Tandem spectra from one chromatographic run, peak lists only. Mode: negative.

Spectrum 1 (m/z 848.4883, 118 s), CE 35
main peaks: [741.451 / 759.461]
other peaks: [245.128 / 393.199 / 634.376 / 661.364 / 758.457 / 803.487]

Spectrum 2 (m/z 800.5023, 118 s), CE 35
main peaks: [764.526 / 800.503]
other peaks: [242.186 / 539.391 / 555.384]

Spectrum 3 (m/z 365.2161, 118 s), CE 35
main peaks: [93.097 / 153.924 / 297.242]

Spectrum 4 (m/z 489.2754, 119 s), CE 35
main peaks: [283.109]
other peaks: [489.275]

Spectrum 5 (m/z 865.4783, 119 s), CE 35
main peaks: [283.109 / 325.182 / 339.197 / 740.446 / 758.457 / 787.460 / 819.484 / 865.476]
other peaks: [418.000 / 450.344 / 568.856 / 636.763 / 702.327 / 829.608]

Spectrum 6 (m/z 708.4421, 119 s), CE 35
main peaks: [579.385 / 708.442]
other peaks: [207.149 / 242.187 / 252.206 / 352.235 / 370.245 / 397.888 / 412.292 / 426.307 / 450.256 / 499.299 / 593.068 / 641.546]

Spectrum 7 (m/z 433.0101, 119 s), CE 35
main peaks: [112.985 / 284.975 / 297.242 / 365.231]

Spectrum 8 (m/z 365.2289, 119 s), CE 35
main peaks: [61.002 / 296.257 / 297.242 / 305.245 / 354.947 / 365.232]

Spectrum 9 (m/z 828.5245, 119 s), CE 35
main peaks: [88.864 / 92.940 / 95.045 / 125.964 / 130.829 / 158.974 / 159.949 / 333.079 / 339.198 / 440.087 / 568.550 / 765.531 / 782.480]

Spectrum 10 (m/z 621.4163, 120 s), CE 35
main peaks: [158.975 / 159.027 / 169.804 / 171.084 / 199.080 / 257.067 / 295.226 / 325.182 / 415.372 / 478.470 / 481.365 / 561.999 / 621.416]

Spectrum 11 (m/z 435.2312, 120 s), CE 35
main peaks: [112.985 / 149.009 / 186.937 / 297.044 / 299.025 / 299.258 / 341.321]

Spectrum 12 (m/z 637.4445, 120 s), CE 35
main peaks: [127.090 / 198.099 / 303.954 / 305.214 / 339.199 / 378.963 / 383.754 / 516.719 / 587.606 / 629.690 / 637.449]

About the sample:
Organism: Homo sapiens
MS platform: Obitrap ID-X Tribrid
Study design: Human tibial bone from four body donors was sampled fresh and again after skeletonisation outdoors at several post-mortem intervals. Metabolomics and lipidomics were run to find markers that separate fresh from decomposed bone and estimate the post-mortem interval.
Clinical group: deceased body donor
Material: tibial bone
Method: HILIC, negative ESI, metabolomics
Decomposition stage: Skeletonised
Time: 219 days post-mortem
Dataset: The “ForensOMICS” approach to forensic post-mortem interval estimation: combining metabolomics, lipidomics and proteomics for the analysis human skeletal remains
